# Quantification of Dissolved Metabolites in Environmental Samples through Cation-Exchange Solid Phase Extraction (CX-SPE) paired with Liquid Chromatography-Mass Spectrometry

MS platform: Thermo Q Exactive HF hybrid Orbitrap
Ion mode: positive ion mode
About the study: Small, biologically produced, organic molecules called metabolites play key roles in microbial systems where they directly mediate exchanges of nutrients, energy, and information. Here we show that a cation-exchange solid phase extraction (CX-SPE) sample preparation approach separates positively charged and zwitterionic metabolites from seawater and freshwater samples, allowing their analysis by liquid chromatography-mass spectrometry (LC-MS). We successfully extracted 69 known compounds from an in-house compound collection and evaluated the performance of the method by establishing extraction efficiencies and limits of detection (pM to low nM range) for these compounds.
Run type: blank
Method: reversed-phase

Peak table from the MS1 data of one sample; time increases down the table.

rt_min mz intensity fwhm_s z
11.37 163.003 1.5e5 4 -
11.37 348.290 1.2e5 2 -
11.37 124.044 9.4e4 9 -
11.38 116.977 5.8e5 3 -
11.38 327.253 2.7e5 4 1
11.38 443.223 2.1e5 6 -
11.38 247.133 1.1e5 3 -
11.39 448.291 1.2e5 3 -
11.39 425.215 1.0e5 4 -
11.40 403.233 3.3e5 2 1
11.41 114.018 4.0e5 274 -
11.41 340.264 2.1e5 3 1
11.41 143.060 2.0e5 4 -
11.41 91.029 1.4e5 4 -
11.42 222.532 1.5e5 2 -
11.43 188.563 2.9e5 3 -
11.44 116.977 5.7e5 2 -
11.44 174.034 5.7e5 293 -
11.44 429.250 1.3e5 3 -
11.45 246.152 3.9e5 3 2
11.45 163.003 1.4e5 5 -
11.45 113.036 1.3e5 3 -
11.45 257.227 1.0e5 3 -
11.46 414.222 3.2e5 3 1
11.46 94.546 1.7e5 7 -
11.46 141.014 1.1e5 16 -
11.46 111.021 4.8e5 6 -
11.46 188.563 2.8e5 3 -
11.46 143.060 2.1e5 3 -
11.47 375.935 1.7e5 98 -
11.47 222.530 1.7e5 4 -
11.47 116.977 6.2e5 5 -
11.47 109.023 3.5e5 242 -
11.48 199.053 1.1e5 3 -
11.49 401.248 5.5e5 3 1
11.49 226.146 1.6e5 3 -
11.49 239.665 1.4e5 3 -
11.49 414.280 9.9e4 2 -
11.49 222.532 1.6e5 2 -
11.50 246.659 3.1e5 2 -
11.50 91.030 1.4e5 8 -
11.50 114.559 1.2e5 10 -
11.50 457.265 3.6e5 3 1
11.50 124.041 1.3e5 52 -
11.50 339.069 1.1e5 4 -
11.50 109.042 9.9e4 13 -
11.52 188.563 2.9e5 2 -
11.52 247.160 9.8e4 4 -
11.53 172.032 3.4e5 77 -
11.53 163.003 1.3e5 3 -
11.54 143.011 2.7e5 6 -
11.54 94.547 1.3e5 2 -
11.54 274.993 3.3e5 265 -
11.55 163.003 1.4e5 4 -
11.55 280.264 1.0e5 4 -
11.56 562.286 1.1e5 3 -
11.56 209.043 3.2e5 411 -
11.57 116.977 5.4e5 2 -
11.57 167.549 1.1e5 5 -
11.58 142.034 1.2e5 2 -
11.58 256.264 3.6e5 3 1
11.61 143.060 2.4e5 13 -
11.62 285.222 2.7e5 7 1
11.62 143.011 2.6e5 2 -
11.62 163.003 1.6e5 3 -
11.63 116.977 5.5e5 4 -
11.64 111.021 5.2e5 12 -
11.64 222.529 1.7e5 3 -
11.64 123.545 2.0e5 5 -
11.65 167.549 9.8e4 5 -
11.66 95.050 2.3e5 50 -
11.67 143.011 3.2e5 5 -
11.67 116.977 5.3e5 2 -
11.69 270.279 2.8e5 3 1
11.69 256.264 2.7e5 4 1
11.69 194.975 1.0e5 34 -
11.70 116.977 5.4e5 2 -
11.71 163.003 1.1e5 2 -
11.72 249.937 2.4e5 353 -
11.72 115.016 2.3e5 42 -
11.72 222.528 1.7e5 9 -
11.72 305.248 1.5e5 4 -
11.73 116.976 5.5e5 3 -
11.74 163.003 1.2e5 2 -
11.74 111.021 5.3e5 4 -
11.74 143.060 2.3e5 3 -
11.76 102.092 1.8e5 3 -
11.76 143.011 2.8e5 5 -
11.79 188.563 2.2e5 2 -
11.79 463.131 2.1e5 2 -
11.79 457.265 1.3e5 6 -
11.79 116.976 5.2e5 3 -
11.79 144.037 5.1e5 22 -
11.79 480.158 1.8e5 3 1
11.79 445.120 9.8e4 3 -
11.80 111.021 5.8e5 11 -
11.81 143.011 2.3e5 4 -
11.81 94.547 1.0e5 12 -
11.81 188.563 2.5e5 2 -
11.82 163.003 1.4e5 5 -
11.83 283.263 3.4e5 3 -
11.83 440.259 2.4e5 3 1
11.83 435.280 9.9e4 3 -
11.83 284.267 1.1e5 3 -
11.84 181.048 1.9e5 230 -
11.85 116.977 5.2e5 22 -
11.86 188.563 2.8e5 3 -
11.86 143.011 2.4e5 2 -
11.86 143.129 1.3e5 12 -
11.86 199.177 1.2e5 15 -
11.86 158.107 1.1e5 14 -
11.86 433.265 3.2e5 3 1
11.86 143.060 2.5e5 5 -
11.87 198.881 1.4e5 4 -
11.87 410.248 9.5e4 3 -
11.89 171.138 3.1e5 3 -
11.89 403.306 2.3e5 3 -
11.89 448.364 2.3e5 3 1
11.90 281.954 3.9e5 232 -
11.90 143.060 2.2e5 3 -
11.91 142.949 1.5e5 12 -
11.91 167.549 1.2e5 7 -
11.93 163.003 1.0e5 2 -
11.93 188.563 2.9e5 4 -
11.93 102.092 2.0e5 10 -
11.94 282.279 3.2e5 4 1
11.94 163.003 1.2e5 1 -
11.95 188.564 3.1e5 2 -
11.96 110.522 4.5e5 71 -
11.96 143.011 2.8e5 7 -
11.96 300.993 2.6e5 257 -
11.96 352.321 1.5e5 3 -
11.96 270.279 1.2e5 3 -
11.96 91.030 1.5e5 25 -
11.97 111.021 5.6e5 4 -
11.97 122.097 2.1e5 94 -
11.97 102.092 2.0e5 4 -
11.98 91.030 1.5e5 6 -
11.98 163.003 1.2e5 2 -
11.98 143.060 2.1e5 4 -
11.98 167.549 9.6e4 11 -
11.99 142.034 1.2e5 2 -
12.00 255.639 2.8e5 4 -
12.00 358.254 1.6e5 3 -
12.00 578.473 1.5e5 2 -
12.00 433.196 1.4e5 3 -
12.00 340.243 1.3e5 3 -
12.00 202.646 3.0e5 2 2
12.00 188.563 2.6e5 2 -
12.00 461.191 1.7e5 4 -
12.00 313.623 1.6e5 4 2
12.00 211.652 1.3e5 3 -
12.00 269.636 1.3e5 4 -
12.00 377.248 1.0e5 4 -
12.01 386.248 3.2e5 3 1
12.01 619.500 2.2e5 2 1
12.01 94.547 1.1e5 11 -
12.01 163.003 9.4e4 3 -
12.01 222.526 1.5e5 8 -
12.01 474.223 1.4e5 3 -
12.02 141.001 6.1e5 6 -
12.02 143.060 2.3e5 2 -
12.02 353.121 1.1e5 4 -
12.02 188.564 2.8e5 6 -
12.04 423.243 1.0e5 3 -
12.04 143.011 2.6e5 5 -
12.05 222.527 1.6e5 7 -
12.07 451.275 1.6e5 5 1
12.08 406.217 4.7e5 5 1
12.08 163.003 1.1e5 5 -
12.09 91.030 1.3e5 2 -
12.10 356.316 1.3e5 3 -
12.10 310.311 1.0e5 8 -
12.10 143.060 2.2e5 5 -
12.11 111.021 5.1e5 8 -
12.11 260.675 2.9e5 3 -
12.11 240.162 2.6e5 3 2
12.11 253.681 2.4e5 3 2
12.11 359.316 1.3e5 2 -
12.11 267.269 9.4e4 3 -
12.11 442.311 9.4e4 4 -
12.13 222.527 1.3e5 2 -
12.13 143.060 2.3e5 7 -
12.14 130.522 1.0e5 3 -
12.15 151.035 4.0e5 170 -
12.15 479.096 1.7e5 10 1
12.15 171.006 2.5e5 31 -
12.15 222.526 1.5e5 4 -
12.17 143.011 2.7e5 12 -
12.18 188.564 3.1e5 7 -
12.18 91.030 1.5e5 5 -
12.20 144.037 4.7e5 27 -
12.20 394.254 2.1e5 3 1
12.20 412.264 1.7e5 4 1
12.21 409.281 1.5e5 4 1
12.21 407.286 1.3e5 2 -
12.21 251.934 9.7e4 3 -
12.22 520.313 1.4e5 5 -
12.22 354.337 9.9e4 4 -
12.22 91.030 1.5e5 7 -
12.23 171.006 2.1e5 6 -
12.24 384.326 9.7e4 2 -
12.25 271.275 3.6e5 3 1
12.26 423.243 9.6e4 2 -
12.26 451.275 4.4e5 3 1
12.27 427.369 1.3e5 3 1
12.27 143.011 2.4e5 2 -
12.28 479.096 2.4e5 4 1
12.28 143.060 2.2e5 2 -
12.28 111.541 3.3e5 97 -
12.30 95.050 1.5e5 2 -
12.30 124.041 1.2e5 21 -
12.31 188.563 2.6e5 6 -
12.31 122.060 2.5e5 416 -
12.33 111.021 5.3e5 6 -
12.33 95.050 1.9e5 10 -
12.34 152.040 1.2e5 29 -
12.35 143.060 2.0e5 4 -
12.37 310.311 3.8e5 3 -
12.39 143.011 2.9e5 9 -
12.39 311.314 9.8e4 3 -
12.39 116.977 4.9e5 15 -
12.39 222.527 1.2e5 3 -
12.40 188.563 2.4e5 3 -
12.43 188.564 2.8e5 4 -
12.43 143.060 2.3e5 2 -
12.44 111.021 4.6e5 1 -
12.44 142.034 1.1e5 18 -
12.45 143.011 2.6e5 1 -
12.45 130.534 1.9e5 28 -
12.47 143.060 2.4e5 5 -
12.48 116.977 4.8e5 9 -
12.50 222.525 1.6e5 4 -
12.50 462.343 1.7e5 3 -
12.51 188.563 3.1e5 2 -
12.52 554.177 2.6e5 2 1
12.52 155.994 1.0e5 54 -
12.52 111.021 6.3e5 3 -
12.52 163.003 1.0e5 5 -
12.53 196.017 4.2e5 360 -
12.53 102.092 2.3e5 103 -
12.53 215.090 1.8e5 86 -
12.53 180.073 1.6e5 5 -
12.53 209.077 1.4e5 2 -
12.54 188.564 3.2e5 2 -
12.54 189.060 1.4e5 8 -
12.54 167.549 1.1e5 6 -
12.55 222.525 1.5e5 4 -
12.55 171.006 2.7e5 48 -
12.56 95.050 1.9e5 36 -
12.56 196.048 1.4e5 19 -
12.57 91.030 1.6e5 17 -
12.57 216.097 1.5e5 37 -
12.58 409.301 5.6e5 3 1
12.58 414.280 3.6e5 3 1
12.58 143.060 2.4e5 3 -
12.58 225.667 1.5e5 3 -
12.58 489.223 1.3e5 3 -
12.58 502.255 1.3e5 2 -
12.58 634.535 9.8e4 2 -
12.58 269.655 2.6e5 3 2
12.58 216.662 2.3e5 3 -
12.58 327.639 1.6e5 4 -
12.58 283.652 1.3e5 3 -
12.59 116.976 4.4e5 1 -
12.59 226.180 1.9e5 3 -
12.59 675.562 1.9e5 2 1
12.59 386.285 1.3e5 3 -
12.59 431.385 1.1e5 2 -
12.59 222.526 1.4e5 3 -
12.60 188.563 2.7e5 2 2
12.61 199.181 1.2e5 13 -
12.62 384.327 4.6e5 3 1
12.62 298.311 1.2e5 5 -
12.62 124.041 9.5e4 7 -
12.64 508.422 1.3e5 2 -
12.65 116.976 4.5e5 3 -
12.65 167.549 1.1e5 8 -
12.65 476.323 1.1e5 2 -
12.66 222.524 1.5e5 5 -
12.66 91.030 1.5e5 5 -
12.68 144.037 4.0e5 22 -
12.69 116.977 4.4e5 2 -
12.69 395.277 2.6e5 2 1
12.69 339.345 2.0e5 14 -
12.69 390.322 1.7e5 3 -
12.71 188.563 2.6e5 3 -
12.71 226.180 2.4e5 3 -
12.71 464.395 2.3e5 3 1
12.71 431.385 1.7e5 3 -
12.71 228.196 6.2e5 4 1
12.71 244.191 2.9e5 3 1
12.71 209.154 1.2e5 3 -
12.71 384.348 1.1e5 3 -
12.72 110.522 4.3e5 106 -
12.73 116.977 4.5e5 4 -
12.74 172.032 2.5e5 62 -
12.75 143.060 2.7e5 7 -
12.75 106.029 1.1e5 14 -
12.76 326.378 1.1e5 8 -
12.76 336.326 5.7e5 3 1
12.77 188.564 3.0e5 8 -
12.78 91.030 1.7e5 7 -
12.79 116.977 4.6e5 13 -
12.79 420.369 2.6e5 3 1
12.81 138.996 1.8e5 188 -
12.81 209.077 1.2e5 18 -
12.82 143.060 2.9e5 2 -
12.85 124.041 1.0e5 16 -
12.86 143.011 2.9e5 110 -
12.86 91.030 1.8e5 14 -
12.87 326.378 1.6e5 4 -
12.87 490.411 1.3e5 3 -
12.87 378.222 1.2e5 3 -
12.87 386.342 3.2e5 4 1
12.87 292.961 1.9e5 237 -
12.88 188.564 2.6e5 6 -
12.88 143.060 2.4e5 5 -
12.88 296.971 1.4e5 17 -
12.90 128.048 1.1e5 176 -
12.92 421.293 2.1e5 4 1
12.92 416.338 1.9e5 4 -
12.92 417.341 9.4e4 2 -
12.92 143.060 2.0e5 2 -
12.92 371.316 1.2e5 3 -
12.93 222.526 1.4e5 4 -
12.94 446.385 1.5e5 3 -
12.94 313.330 2.1e5 5 -
12.95 143.060 1.9e5 2 -
12.95 129.041 4.4e5 170 -
12.97 143.060 2.9e5 3 -
12.99 123.046 3.7e5 236 -
12.99 392.288 1.8e5 2 -
13.00 167.549 9.5e4 9 -
13.03 116.977 4.5e5 7 -
13.03 109.522 1.5e5 17 -
13.04 555.338 1.0e5 2 1
13.05 510.280 3.3e5 2 1
13.05 222.526 1.4e5 6 -
13.05 224.012 1.3e5 117 -
13.05 188.563 2.8e5 7 -
13.07 237.661 1.2e5 2 -
13.07 124.041 1.0e5 15 -
13.07 422.295 1.8e5 3 -
13.08 675.677 4.7e5 2 1
13.08 439.348 4.2e5 3 1
13.08 321.315 3.9e5 3 1
13.08 495.338 3.8e5 3 1
13.08 383.400 1.7e5 2 -
13.08 222.524 1.6e5 6 -
13.08 413.267 4.3e5 2 1
13.08 143.060 3.2e5 8 -
13.08 467.343 2.4e5 3 1
13.08 490.390 1.9e5 2 1
13.08 507.254 1.8e5 2 -
13.09 276.659 1.6e5 2 2
13.09 367.133 1.1e5 3 -
13.09 190.050 1.8e5 5 -
13.11 392.238 2.1e5 3 1
13.13 177.055 2.4e5 286 -
13.13 628.196 2.3e5 3 1
13.13 94.547 9.8e4 10 -
13.14 144.037 3.3e5 10 -
13.15 111.541 3.0e5 86 -
13.15 116.976 3.9e5 6 -
13.16 188.564 2.3e5 8 -
13.16 91.030 1.6e5 8 -
13.17 124.544 5.7e5 281 -
13.18 222.526 1.4e5 4 -
13.19 143.060 2.4e5 8 -
13.19 171.006 2.2e5 49 -
13.20 423.309 1.7e5 3 -
13.21 290.964 4.7e5 404 -
13.21 147.031 3.2e5 31 -
13.21 352.358 1.1e5 4 -
13.23 111.021 6.2e5 3 -
13.25 116.977 4.5e5 4 -
13.25 129.041 4.3e5 106 -
13.26 144.037 3.3e5 4 -
13.27 91.030 1.7e5 13 -
13.27 222.527 1.1e5 6 -
13.28 188.564 2.2e5 4 -
13.30 155.040 1.3e5 116 -
13.31 141.001 6.0e5 175 -
13.33 144.037 3.0e5 46 -
13.35 188.563 2.1e5 3 -
13.42 188.564 2.1e5 4 -
13.43 152.040 1.3e5 123 -
13.43 222.525 1.3e5 10 -
13.46 143.060 2.5e5 13 -
13.49 91.030 1.5e5 6 -
13.49 340.358 5.9e5 3 1
13.49 419.316 9.5e4 8 1
13.50 143.060 2.5e5 3 -
13.52 149.024 5.4e5 4 -
13.53 116.977 3.2e5 5 -
13.55 143.060 2.2e5 5 -
13.57 365.907 1.3e5 18 -
13.60 116.977 3.0e5 8 -
13.63 143.060 2.1e5 2 -
